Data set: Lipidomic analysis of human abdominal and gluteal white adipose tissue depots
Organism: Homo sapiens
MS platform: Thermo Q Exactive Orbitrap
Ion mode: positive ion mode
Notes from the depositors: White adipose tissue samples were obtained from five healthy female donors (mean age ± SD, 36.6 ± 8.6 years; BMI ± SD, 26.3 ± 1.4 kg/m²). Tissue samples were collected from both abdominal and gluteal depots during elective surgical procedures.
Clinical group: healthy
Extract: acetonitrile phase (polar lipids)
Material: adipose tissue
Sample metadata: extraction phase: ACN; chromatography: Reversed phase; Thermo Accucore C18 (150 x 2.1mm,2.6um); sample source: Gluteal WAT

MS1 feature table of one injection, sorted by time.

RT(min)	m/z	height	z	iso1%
31.38	614.8200	3.3e5	-	-
31.38	391.1080	1.8e5	-	-
31.38	251.1633	8.5e4	-	-
31.38	326.3424	6.0e4	-	-
31.42	616.8171	2.2e5	-	-
31.42	886.7694	1.5e5	-	-
31.42	311.2571	1.1e5	-	-
31.42	628.4998	1.1e5	-	-
31.42	672.7788	1.0e5	-	-
31.42	531.4093	6.2e4	-	-
31.42	833.2432	5.1e4	-	-
31.47	478.8450	4.1e5	-	-
31.47	573.8516	2.5e5	-	-
31.47	442.3023	2.1e5	-	-
31.47	659.2887	1.8e5	1	36
31.47	455.3144	1.6e5	-	-
31.47	269.2481	1.1e5	-	-
31.47	659.5153	7.9e4	-	-
31.47	767.7854	7.9e4	-	-
31.47	638.3105	7.4e4	-	-
31.47	475.4157	6.7e4	-	-
31.47	905.7591	5.9e4	-	-
31.47	675.4163	5.5e4	-	-
31.51	385.2357	1.6e5	-	-
31.51	513.4204	1.0e5	-	-
31.51	260.9495	7.5e4	-	-
31.51	255.1960	6.9e4	-	-
31.51	558.5108	6.4e4	-	-
31.51	402.3586	6.0e4	-	-
31.51	418.3494	5.9e4	-	-
31.51	430.2663	5.5e4	-	-
31.56	548.8296	2.6e5	-	-
31.56	752.7921	1.6e5	-	-
31.56	420.9690	1.1e5	-	-
31.56	570.4380	9.0e4	-	-
31.56	810.7522	7.6e4	-	-
31.56	633.8077	6.9e4	-	-
31.56	476.9051	6.8e4	-	-
31.56	732.8744	6.3e4	-	-
31.56	679.3674	6.1e4	-	-
